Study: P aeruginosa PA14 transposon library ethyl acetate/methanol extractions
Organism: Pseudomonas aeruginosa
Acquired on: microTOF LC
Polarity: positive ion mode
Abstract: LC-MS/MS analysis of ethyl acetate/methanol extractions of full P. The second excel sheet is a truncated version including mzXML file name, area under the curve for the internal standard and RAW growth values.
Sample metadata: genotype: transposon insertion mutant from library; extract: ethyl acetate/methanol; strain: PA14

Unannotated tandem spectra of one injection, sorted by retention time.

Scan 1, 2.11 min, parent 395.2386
70.0706[22], 110.0717[59], 138.0637[22], 155.0928[50], 168.0966[19]
181.0953[18], 183.1537[22], 184.1565[17], 191.0786[14], 208.1118[20]
209.1020[18], 217.1186[80], 221.1053[20], 229.1602[18], 233.1042[19]
245.1234[16], 249.0984[64], 266.1306[100], 267.1287[22], 328.1489[16]
339.2015[38], 363.1857[19]

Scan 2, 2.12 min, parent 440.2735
70.0641[25], 86.0935[12], 167.0827[24], 169.1346[13], 181.0979[28]
183.1505[20], 184.1094[20], 195.0798[15], 196.0629[16], 211.1419[30]
212.1049[100], 213.1097[15], 214.0848[12], 229.1571[61], 230.1232[40]
244.1604[22], 277.1689[12], 282.1378[12], 308.1677[15], 326.2156[37]
327.1739[41], 328.1670[22]

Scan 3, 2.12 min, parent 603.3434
131.0540[2], 136.0781[5], 147.0772[10], 169.1333[12], 197.1319[11]
198.1296[3], 215.1399[2], 227.1091[5], 229.1538[2], 233.1302[3]
244.1321[100], 245.1311[7], 261.1234[9], 318.1635[2], 326.1739[2]
327.8739[2], 342.1857[2], 360.1938[7], 407.1958[6], 408.2041[2]
457.2448[2], 504.2430[6]

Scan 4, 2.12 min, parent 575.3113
120.0827[22], 198.1183[11], 203.0841[8], 216.1021[22], 217.1336[66]
226.1264[13], 229.1517[20], 230.1205[11], 231.1133[14], 234.1076[20]
243.1357[9], 244.1299[11], 245.1309[53], 247.1345[13], 331.1636[55]
332.1590[13], 336.1545[11], 341.1851[10], 350.1522[10], 376.2079[9]
428.2141[100], 429.2227[15]

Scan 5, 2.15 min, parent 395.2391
110.0732[80], 155.0957[96], 156.1041[14], 167.1230[10], 183.1557[25]
191.0876[8], 208.1151[12], 209.0949[15], 211.1495[8], 216.1322[10]
217.1199[36], 221.1000[17], 235.1216[17], 245.1310[16], 249.1010[37]
250.1069[13], 266.1277[100], 267.1313[10], 314.1644[9], 322.1832[9]
345.1677[14], 363.1761[12]

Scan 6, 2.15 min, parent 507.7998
110.0729[14], 155.0923[14], 159.0974[14], 209.0961[18], 213.1228[27]
217.1214[100], 218.1254[18], 233.1181[15], 237.1207[21], 244.1443[15]
246.1207[17], 266.1253[25], 314.1719[81], 328.1792[25], 328.6920[19]
339.2016[15], 345.1683[16], 346.1552[36], 363.1765[34], 446.2158[25]
473.2207[18], 474.2120[62]

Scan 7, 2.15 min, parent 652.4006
180.1143[6], 208.1102[15], 209.0989[7], 211.1478[5], 213.1237[4]
217.1206[25], 218.1251[3], 226.1226[6], 276.1729[8], 296.1656[5]
314.1741[100], 315.1761[14], 316.1750[3], 321.1961[10], 322.1813[14]
339.2056[17], 340.2093[5], 419.2382[4], 427.2568[5], 436.2558[4]
634.3576[12], 635.3537[4]

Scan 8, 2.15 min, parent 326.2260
70.0668[18], 86.0995[12], 116.0735[16], 120.0495[9], 169.1396[11]
180.1155[8], 181.1004[22], 183.1538[100], 184.1528[14], 185.1704[20]
190.0367[16], 207.1110[8], 208.1097[32], 209.0970[12], 213.1257[27]
215.1442[17], 217.1199[10], 229.1570[30], 276.1737[18], 278.2926[7]
321.1971[10], 322.1829[9]

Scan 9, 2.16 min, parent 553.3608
70.0665[4], 130.0527[7], 147.0807[18], 170.1441[4], 183.1484[13]
196.0714[4], 197.1326[7], 201.1255[3], 208.1028[5], 211.1466[27]
212.1093[11], 213.1174[3], 215.1450[4], 227.1035[3], 229.1536[6]
230.1145[4], 244.1314[100], 245.1345[8], 310.2119[9], 322.1365[5]
343.2034[8], 440.2462[4]

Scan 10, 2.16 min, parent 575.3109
70.0673[18], 98.0622[12], 120.0817[30], 148.0489[15], 157.0619[12]
198.1255[15], 201.1227[12], 215.1429[20], 216.1107[16], 217.1357[91]
226.1243[37], 227.1192[11], 229.1582[26], 230.1176[29], 244.1350[40]
245.1320[71], 323.1756[16], 331.1652[63], 332.1291[17], 355.7014[11]
428.2112[100], 429.2186[35]

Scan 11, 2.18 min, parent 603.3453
70.0657[2], 72.0782[1], 136.0783[7], 147.0787[13], 169.1357[9]
170.1396[1], 197.1311[16], 198.1325[2], 227.1060[5], 233.1321[4]
244.1333[100], 245.1371[10], 246.1335[2], 261.1266[6], 342.1816[1]
360.1964[5], 361.1985[1], 407.1947[10], 408.1966[2], 457.2463[3]
504.2461[4], 505.2492[2]

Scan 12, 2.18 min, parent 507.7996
70.0673[15], 110.0753[22], 155.0943[19], 181.1017[18], 191.0883[22]
208.1089[16], 213.1295[17], 217.1206[100], 235.1262[14], 237.1241[22]
246.1247[17], 249.1031[14], 266.1266[65], 314.1752[62], 328.1805[16]
345.1717[23], 346.1629[16], 363.1793[35], 446.2123[18], 473.2263[33]
474.2155[37], 491.2423[17]

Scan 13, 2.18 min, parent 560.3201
70.0664[2], 86.0986[6], 140.0755[3], 158.0800[2], 168.0664[4]
169.0975[4], 183.1521[3], 185.0993[2], 199.1067[3], 203.1055[44]
204.1116[3], 211.1463[2], 212.1082[2], 217.1211[100], 218.1222[16]
231.1005[46], 232.1062[8], 233.0980[2], 243.1259[2], 244.1320[2]
245.1121[4], 330.2117[3]

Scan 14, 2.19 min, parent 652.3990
180.1108[3], 181.1003[3], 183.1553[3], 195.1129[2], 207.1045[2]
208.1106[12], 209.1046[4], 211.1471[5], 213.1254[3], 217.1197[28]
226.1214[6], 276.1730[2], 296.1663[2], 314.1732[100], 315.1743[8]
321.1959[6], 322.1813[8], 339.2094[10], 391.2405[3], 427.2505[4]
436.2587[2], 634.3601[9]

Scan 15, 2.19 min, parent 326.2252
70.0658[12], 86.0995[20], 95.0126[8], 169.1395[9], 172.0487[12]
175.1352[7], 180.1216[10], 181.1409[12], 183.1507[56], 184.1558[12]
190.0332[26], 207.1017[10], 208.1073[12], 211.1388[9], 212.0938[11]
213.1210[37], 215.1402[57], 226.1154[9], 229.1565[100], 268.1786[7]
276.1757[25], 322.1725[23]

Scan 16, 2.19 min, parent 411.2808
70.0672[14], 108.0561[7], 110.0764[8], 136.0714[6], 170.1357[6]
171.1538[13], 183.0762[7], 186.0897[11], 187.0735[11], 211.1481[7]
213.1263[100], 214.1319[42], 235.1272[7], 236.1113[8], 249.1356[8]
252.1628[6], 261.1071[8], 275.0695[10], 276.1064[10], 280.1147[7]
294.1752[6], 372.4593[10]

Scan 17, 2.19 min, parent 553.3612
70.0698[3], 86.0970[3], 147.0788[13], 167.0869[3], 169.1314[5]
183.1503[12], 184.1107[3], 201.1241[3], 211.1458[26], 212.1060[18]
227.1031[3], 229.1508[4], 230.1182[6], 244.1309[100], 245.1342[10]
268.1368[2], 292.1997[3], 310.1393[4], 310.2197[7], 327.1646[7]
341.2220[2], 343.2040[3]

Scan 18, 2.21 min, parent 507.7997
70.0671[13], 110.0744[25], 155.0986[23], 181.0979[18], 208.1093[23]
213.1246[39], 217.1202[100], 218.1284[11], 237.1147[19], 246.1293[18]
249.0922[11], 266.1283[21], 300.1470[16], 314.1730[63], 318.1523[13]
345.1719[28], 346.1532[13], 363.1808[36], 473.2285[12], 474.2111[23]
475.2215[13], 491.2390[10]

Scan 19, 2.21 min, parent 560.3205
70.0678[4], 86.0970[2], 102.0593[2], 159.0822[3], 167.0841[2]
169.1004[3], 185.0943[3], 199.1098[6], 203.1057[36], 204.1110[4]
211.1492[4], 217.1202[100], 218.1224[12], 231.0991[43], 232.0982[2]
244.1365[4], 245.1172[20], 263.1394[2], 314.1691[3], 316.1460[2]
330.2018[3], 360.1910[4]

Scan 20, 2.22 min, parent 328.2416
70.0659[20], 98.0620[4], 116.0739[10], 118.0840[8], 123.0597[4]
129.0706[4], 165.1428[4], 169.1378[15], 172.0491[4], 180.0527[5]
181.1033[7], 183.1498[22], 185.1709[4], 189.0485[5], 208.1149[6]
212.1676[4], 213.1277[21], 215.1420[44], 229.1552[100], 230.1575[17]
276.1653[10], 291.9813[5]

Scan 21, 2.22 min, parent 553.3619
86.0984[2], 130.0500[2], 147.0808[14], 169.1322[4], 183.1505[12]
184.1496[2], 197.1287[4], 201.1272[2], 211.1462[28], 212.1114[4]
227.1048[4], 229.1535[7], 230.1172[2], 241.1526[4], 244.1321[100]
245.1310[8], 292.2037[1], 310.2087[3], 327.1694[2], 343.1984[2]
407.2677[2], 440.2588[2]

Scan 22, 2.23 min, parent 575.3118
120.0872[16], 195.1140[9], 214.0845[9], 216.0994[16], 217.1335[83]
223.1562[9], 226.1211[30], 234.1106[9], 244.1328[19], 245.1291[63]
246.1321[14], 274.1289[8], 279.1326[9], 314.1367[18], 324.1676[10]
331.1614[63], 428.2110[100], 429.2176[20], 430.2311[10], 432.1987[8]
447.2479[8], 575.3129[15]

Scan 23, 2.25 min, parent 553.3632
70.0659[1], 130.0519[2], 147.0788[14], 148.0821[1], 169.1338[2]
183.1511[10], 184.1549[2], 197.1298[2], 211.1468[22], 212.1472[3]
226.1146[1], 227.1051[5], 229.1542[2], 244.1316[100], 245.1335[10]
292.2039[1], 310.2132[4], 327.1695[1], 343.1950[3], 407.2661[1]
440.2506[2]

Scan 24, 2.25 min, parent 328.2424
70.0676[23], 72.0844[2], 86.0960[8], 108.0160[2], 139.0913[3]
141.0677[3], 169.1381[11], 181.0461[3], 182.0509[2], 183.1494[15]
190.0399[3], 209.0871[3], 211.0826[3], 212.0932[2], 213.1243[7]
215.1420[100], 216.1476[9], 227.0418[3], 229.1554[57], 230.1606[10]
267.0516[4], 313.1877[3]

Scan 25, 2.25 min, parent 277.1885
70.0650[10], 84.0463[32], 86.1011[24], 97.0735[12], 115.0902[11]
130.0499[12], 147.0845[22], 151.1237[13], 155.0628[11], 169.1377[40]
174.0651[13], 179.1130[15], 183.1453[100], 196.0707[14], 197.1299[13]
201.1019[17], 209.1274[11], 211.1460[81], 226.0249[11], 227.1068[23]
244.1228[16], 265.2112[13]

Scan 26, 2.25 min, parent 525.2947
70.0656[4], 84.0417[3], 86.0973[9], 130.0523[6], 147.0779[26]
148.0717[3], 195.1169[6], 197.1253[10], 199.1183[5], 211.1474[4]
213.1279[4], 215.1394[5], 217.1214[6], 227.1040[14], 244.1323[100]
245.1320[12], 312.0945[3], 314.1758[5], 327.2156[4], 393.1703[4]
394.1654[6], 406.1800[3]

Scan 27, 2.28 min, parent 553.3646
70.0673[1], 86.0981[1], 98.0621[1], 130.0518[2], 147.0789[13]
169.1353[2], 183.1520[11], 184.1525[1], 197.1311[2], 211.1469[24]
212.1483[3], 227.1058[5], 244.1329[100], 245.1337[9], 246.1360[1]
282.2213[1], 292.2039[2], 310.2152[4], 343.1974[3], 407.2656[1]
440.2497[1]

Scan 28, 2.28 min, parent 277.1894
70.0674[43], 72.0827[12], 84.0477[29], 86.0975[37], 98.0620[12]
110.0727[10], 115.0921[13], 130.0540[19], 137.0781[12], 147.0770[14]
151.1202[13], 167.1556[18], 169.1341[91], 183.1526[100], 184.1603[8]
197.1296[12], 211.1495[58], 212.1493[10], 227.1035[20], 241.1536[11]
244.1362[18], 264.2073[23]

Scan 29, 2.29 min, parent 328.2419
70.0668[14], 72.0842[6], 84.0827[4], 86.0930[3], 99.0491[3]
119.8916[4], 128.1067[4], 146.0288[6], 147.0531[4], 167.1144[4]
169.1366[6], 170.1520[3], 191.0343[7], 200.0626[3], 202.8762[4]
215.1419[100], 216.1460[8], 226.1593[3], 229.1559[26], 232.0733[3]
251.0502[3], 325.7417[4]

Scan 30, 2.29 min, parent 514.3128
70.0682[10], 155.0837[44], 169.1362[23], 187.0769[28], 197.1331[49]
229.1616[13], 243.1340[39], 244.1331[13], 256.1321[25], 261.1413[8]
284.1258[95], 285.1304[10], 300.1589[8], 302.1387[17], 318.1732[21]
355.2010[12], 369.2126[8], 383.1940[12], 384.1999[8], 397.2140[8]
415.2202[100], 416.2180[16]

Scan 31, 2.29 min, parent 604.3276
70.0693[10], 116.0722[13], 136.0781[57], 169.1344[54], 170.1408[12]
197.1281[45], 201.1289[11], 227.1049[79], 228.1093[20], 229.1270[16]
233.1313[69], 244.1335[12], 245.1170[19], 261.1259[100], 262.1264[17]
326.1747[77], 327.1735[16], 360.1943[37], 441.2382[20], 461.2390[17]
489.2341[55], 490.2398[12]

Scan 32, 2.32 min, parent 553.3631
70.0675[1], 98.0618[1], 130.0542[3], 147.0769[10], 148.0801[1]
169.1359[3], 183.1498[11], 184.1581[2], 197.1322[3], 211.1475[27]
213.1173[2], 227.1052[3], 229.1560[6], 230.1211[2], 244.1325[100]
245.1313[11], 246.1363[1], 292.2042[2], 309.1541[1], 310.2160[4]
343.1946[3], 440.2469[3]

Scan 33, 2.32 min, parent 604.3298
116.0736[12], 136.0783[33], 169.1350[52], 197.1303[53], 201.1259[9]
227.1056[80], 229.1229[15], 233.1310[70], 245.1179[11], 261.1256[100]
262.1299[12], 293.1162[13], 326.1733[73], 327.1754[14], 342.1830[11]
360.1926[40], 361.1996[12], 441.2357[34], 442.2376[8], 461.2385[17]
489.2340[67], 490.2384[9]

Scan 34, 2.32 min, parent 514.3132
127.0870[15], 155.0813[54], 159.0822[27], 187.0783[30], 197.1312[45]
199.1440[16], 202.0871[19], 215.1489[15], 227.1092[20], 229.1558[43]
243.1349[60], 245.1240[17], 254.1516[20], 266.1100[17], 284.1241[97]
300.1516[17], 302.1341[44], 306.1151[20], 326.1702[24], 383.1941[22]
415.2185[100], 419.1938[20]

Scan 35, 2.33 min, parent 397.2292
70.0677[25], 72.0842[7], 110.0733[10], 113.0685[4], 116.0702[7]
143.1191[4], 155.0890[4], 166.0644[4], 181.0976[4], 183.0785[4]
183.1509[13], 211.1383[4], 217.1224[10], 229.1549[100], 230.1593[5]
249.1052[8], 265.0349[5], 266.1272[17], 267.1524[4], 270.1228[4]
281.1060[4], 375.2189[4]

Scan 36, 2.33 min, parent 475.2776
70.0676[14], 102.0528[9], 116.0750[11], 129.1068[14], 136.0795[48]
169.1331[82], 170.1388[11], 183.1153[9], 197.1318[65], 198.1342[10]
213.1213[10], 219.0840[12], 229.1577[9], 233.1298[100], 234.1304[19]
249.0879[10], 261.1273[59], 267.1136[16], 279.1360[44], 280.1344[8]
360.1999[11], 376.1888[29]

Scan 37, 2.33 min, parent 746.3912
129.1131[5], 147.1179[10], 167.0822[10], 195.0779[6], 217.1356[71]
226.1582[17], 233.1230[5], 241.0662[4], 244.1684[100], 245.1660[13]
259.0781[22], 292.1305[8], 328.1269[5], 331.1708[5], 356.1284[11]
411.1997[5], 475.2009[8], 488.2843[21], 503.1865[6], 655.3295[7]
682.3594[32], 683.3606[18]

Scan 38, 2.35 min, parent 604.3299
116.0735[9], 136.0776[38], 169.1363[48], 170.1320[8], 197.1308[41]
227.1049[68], 228.1055[12], 229.1205[10], 233.1313[65], 234.1275[9]
245.1143[16], 261.1249[82], 262.1253[17], 326.1716[100], 327.1770[17]
342.1833[10], 344.1846[13], 360.1933[49], 441.2335[22], 461.2365[20]
489.2338[75], 490.2401[16]

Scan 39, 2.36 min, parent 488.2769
70.0649[10], 98.0621[4], 120.0830[21], 126.0545[3], 130.0521[10]
136.0786[3], 147.0791[14], 170.0670[4], 183.1579[5], 195.1118[4]
211.1442[5], 217.1353[69], 218.1384[11], 233.1267[5], 244.1315[100]
245.1255[20], 246.1371[4], 279.1407[7], 305.1713[3], 324.1597[3]
341.1837[75], 342.1880[13]

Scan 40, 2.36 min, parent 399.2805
70.0681[28], 96.0840[5], 110.0794[6], 111.0737[7], 143.1192[8]
147.0422[5], 152.1088[7], 154.0804[5], 156.0965[6], 178.1336[12]
183.1511[9], 197.0808[5], 205.1502[5], 212.9948[5], 217.1055[6]
229.1572[100], 231.1640[5], 249.1097[7], 253.1249[5], 271.0457[5]
287.1009[6], 353.6600[6]

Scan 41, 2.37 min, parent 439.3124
70.0651[12], 72.0843[8], 84.0827[10], 98.0638[22], 110.0594[9]
116.0742[10], 150.0719[9], 155.1371[10], 183.1498[85], 184.1429[8]
200.1427[17], 211.1448[100], 212.1492[11], 213.1236[44], 214.1281[8]
217.1144[26], 229.1560[59], 230.1534[8], 282.1973[8], 326.2065[93]
327.2148[32], 329.1906[8]

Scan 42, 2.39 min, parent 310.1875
70.0665[7], 84.0817[18], 98.0622[8], 104.0566[14], 120.0830[25]
130.0909[14], 147.1151[30], 148.1186[4], 153.1045[5], 158.1099[4]
181.0965[6], 182.0857[5], 210.1304[5], 217.1366[51], 218.1326[8]
226.1592[12], 244.1702[100], 245.1640[7], 300.1689[18], 301.1026[5]
302.1808[6], 304.3741[6]

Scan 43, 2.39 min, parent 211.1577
70.0670[16], 71.0491[22], 72.0411[22], 94.0520[12], 98.0598[63]
110.0595[17], 114.0961[41], 135.0917[11], 138.0787[19], 138.1328[100]
139.1292[26], 153.0696[16], 154.0741[35], 166.1228[36], 167.1476[19]
168.0718[17], 169.1478[13], 181.0379[15], 183.1494[77], 196.0712[11]
209.1285[12]

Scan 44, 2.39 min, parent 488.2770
70.0673[7], 114.0535[3], 120.0853[21], 126.0666[4], 130.0518[7]
147.0750[15], 183.1530[14], 195.1129[10], 201.1462[4], 211.1451[11]
217.1367[58], 218.1407[11], 227.1117[5], 233.1296[12], 244.1312[100]
245.1292[45], 261.1227[8], 273.1382[4], 279.1280[9], 324.1527[7]
341.1832[90], 342.1935[15]

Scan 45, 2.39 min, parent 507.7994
110.0771[13], 169.1054[14], 181.1013[21], 191.0860[21], 199.1058[18]
213.1251[12], 217.1215[100], 218.1249[17], 245.1152[15], 255.1145[21]
266.1263[20], 296.1351[15], 310.1576[22], 314.1713[44], 328.1693[28]
343.3681[13], 346.1555[15], 363.1826[17], 392.1707[14], 474.2051[19]
476.2412[17], 491.2364[16]

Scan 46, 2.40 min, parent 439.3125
70.0670[9], 71.0706[14], 86.0994[24], 98.0559[15], 116.0704[11]
120.0803[10], 147.1196[8], 183.1509[72], 184.0793[8], 184.1557[12]
211.1462[100], 212.1457[9], 213.1302[41], 215.1408[20], 226.1138[8]
229.1556[74], 230.1650[14], 240.1139[10], 326.2108[49], 327.2108[11]
346.1493[9], 395.1454[10]

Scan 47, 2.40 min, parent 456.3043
70.0665[6], 101.0724[9], 115.0894[16], 120.0852[6], 169.1360[17]
196.1457[6], 197.1302[25], 198.1244[18], 226.1200[80], 227.1201[11]
229.1505[7], 242.1507[62], 243.1395[36], 244.1301[9], 245.1309[14]
260.1643[21], 263.1457[7], 307.1704[8], 340.1905[29], 341.1906[10]
357.2159[100], 358.2158[11]

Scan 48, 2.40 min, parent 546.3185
70.0641[5], 116.0731[6], 136.0797[5], 143.1193[4], 159.0892[6]
166.0863[5], 171.1123[8], 217.1210[6], 226.1144[5], 229.1509[6]
233.1317[100], 234.1240[6], 245.1207[5], 261.1260[38], 262.1349[8]
268.1635[9], 279.1382[19], 280.1340[4], 284.1264[7], 325.1720[4]
334.1475[4], 376.1896[13]

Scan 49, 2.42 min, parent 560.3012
70.0669[3], 120.0845[5], 141.1042[16], 142.1048[1], 148.0609[3]
155.0985[1], 169.0992[27], 170.1022[3], 217.1366[6], 218.1367[1]
227.1064[1], 245.1167[100], 246.1196[10], 247.1124[2], 263.1406[3]
288.1788[1], 298.1511[2], 299.1670[1], 316.1704[6], 360.1992[1]
392.1842[4], 489.2370[3]

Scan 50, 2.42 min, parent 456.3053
70.0672[13], 115.0872[14], 132.1030[5], 169.1383[16], 196.1560[5]
197.1313[27], 198.1273[21], 211.1486[4], 226.1203[100], 227.1249[8]
242.1501[37], 243.1374[40], 244.1345[15], 260.1635[25], 261.1730[7]
263.1443[12], 325.1859[6], 340.1879[30], 341.1861[12], 357.2130[79]
358.2119[13], 360.1926[5]

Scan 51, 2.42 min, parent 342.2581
70.0661[13], 84.0827[3], 86.0993[4], 87.0957[3], 130.0501[3]
155.0868[3], 169.0978[4], 182.0855[4], 183.1488[18], 190.0841[4]
199.1891[4], 203.1124[3], 211.0905[9], 213.1158[4], 217.1356[5]
229.1567[100], 230.1617[15], 231.1615[3], 263.1396[3], 274.1250[3]
316.1731[3], 328.1621[3]

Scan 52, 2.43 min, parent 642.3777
118.0899[17], 198.1267[25], 201.1279[7], 213.0937[5], 213.1639[8]
226.1204[100], 227.1203[18], 229.1210[6], 258.1079[13], 266.1549[6]
312.1594[10], 327.1699[9], 355.1643[35], 356.1665[8], 357.1790[9]
358.1730[5], 373.1745[6], 375.1936[7], 454.2334[10], 455.2171[7]
472.2383[51], 473.2469[17]

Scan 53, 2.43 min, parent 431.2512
116.0703[20], 120.0841[23], 121.0931[8], 129.1069[10], 141.1034[14]
159.0649[7], 169.1007[100], 170.0963[10], 217.1310[38], 218.1453[6]
225.1062[7], 226.1221[5], 229.1532[7], 244.1748[6], 245.1313[34]
246.1329[8], 263.1390[25], 270.1335[6], 316.1657[13], 344.1595[8]
360.1923[12], 362.1974[6]

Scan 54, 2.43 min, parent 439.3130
70.0640[5], 98.0639[5], 100.0794[6], 116.0771[8], 163.0852[5]
167.1485[6], 183.1507[100], 184.1453[8], 187.0819[5], 198.1739[6]
211.1458[64], 212.1523[8], 213.1305[11], 225.1566[5], 229.1560[77]
230.1506[6], 231.0453[6], 292.0141[6], 296.2115[5], 326.2065[81]
327.2160[10], 395.1575[6]

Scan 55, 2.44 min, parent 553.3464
70.0656[7], 167.0793[7], 183.1519[26], 184.1070[11], 199.1820[11]
211.1447[21], 212.1090[33], 213.0976[15], 229.1560[100], 230.1176[57]
231.1227[6], 243.1354[7], 244.1355[8], 245.1104[7], 267.1378[11]
297.1916[8], 309.1461[20], 325.1874[13], 326.2027[6], 343.1956[6]
423.2204[6], 440.2495[27]

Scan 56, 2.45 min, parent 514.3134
70.0661[4], 72.0827[3], 86.0993[4], 104.0652[2], 155.0789[3]
159.0794[16], 183.1516[2], 187.0724[11], 197.1284[3], 211.1423[2]
213.1210[6], 214.1312[2], 215.1397[4], 229.1575[100], 230.1566[15]
231.1580[2], 241.1226[2], 258.1529[2], 270.8359[2], 305.1304[2]
341.9872[2], 342.2466[3]

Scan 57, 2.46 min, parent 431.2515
70.0678[10], 104.0522[10], 112.0704[7], 116.0745[13], 120.0839[46]
141.1065[58], 148.0719[9], 169.1006[100], 170.1000[8], 216.1337[9]
217.1370[49], 218.1380[18], 229.1610[9], 244.1673[47], 245.1311[79]
246.1372[10], 263.1337[31], 286.1621[15], 296.1677[7], 341.6808[8]
360.2054[9], 392.2453[10]

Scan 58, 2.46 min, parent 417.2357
70.0665[25], 84.0828[5], 116.0740[15], 120.0862[20], 123.1164[5]
126.0974[5], 127.0903[59], 137.0767[6], 155.0836[100], 156.0859[8]
202.1092[6], 211.1477[7], 216.1225[8], 217.1335[8], 229.1546[7]
233.1038[5], 263.1473[9], 274.1669[5], 286.1729[5], 302.1486[5]
350.1806[4], 413.7301[5]

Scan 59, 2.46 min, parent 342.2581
69.0699[6], 70.0666[7], 86.0993[27], 98.0621[6], 100.0284[5]
126.0545[5], 145.0472[6], 159.0649[6], 164.0961[4], 182.0798[8]
183.0932[6], 183.1485[5], 185.0735[7], 202.1106[6], 222.0755[4]
229.1562[100], 230.1629[13], 231.1705[4], 249.0949[6], 278.0370[6]
309.1742[5], 313.1994[4]

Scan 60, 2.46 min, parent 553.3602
70.0693[5], 167.0845[7], 183.1511[9], 184.1111[10], 195.0782[8]
211.1473[21], 212.1047[46], 213.1036[6], 229.1545[100], 230.1485[20]
239.1439[10], 245.1253[8], 264.1387[8], 267.1360[13], 280.1631[6]
308.1603[8], 309.1475[13], 325.1932[27], 326.1794[8], 343.2052[7]
440.2501[20], 441.2505[8]

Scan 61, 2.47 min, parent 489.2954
69.9307[5], 70.0673[7], 98.0621[6], 116.0721[19], 126.0592[6]
136.0789[58], 137.0767[6], 183.1498[83], 211.1464[96], 212.1513[10]
217.1340[5], 229.1342[12], 233.1312[100], 234.1343[8], 245.1266[40]
261.1232[59], 262.1190[11], 263.1384[15], 279.1373[24], 280.1395[13]
374.1995[6], 376.1893[16]

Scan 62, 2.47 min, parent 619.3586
70.0640[10], 120.0834[17], 141.0755[8], 146.9185[8], 147.1150[19]
156.0966[8], 203.0973[8], 217.1383[19], 227.1048[8], 229.1033[15]
230.1048[15], 244.1654[100], 245.1630[10], 254.1298[8], 276.1272[9]
358.1713[23], 376.1671[53], 377.1725[9], 391.2363[33], 451.0710[9]
489.3024[9], 600.3401[9]

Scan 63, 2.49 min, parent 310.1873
70.0665[17], 84.0847[18], 104.0538[12], 120.0809[29], 129.1022[9]
130.0885[24], 147.1134[40], 153.1052[4], 172.0530[4], 181.1107[3]
209.1352[4], 217.1376[37], 218.1370[5], 226.1560[11], 227.1283[8]
228.1610[4], 229.1117[4], 244.1670[100], 245.1580[12], 246.1362[4]
300.1685[10], 301.1799[5]
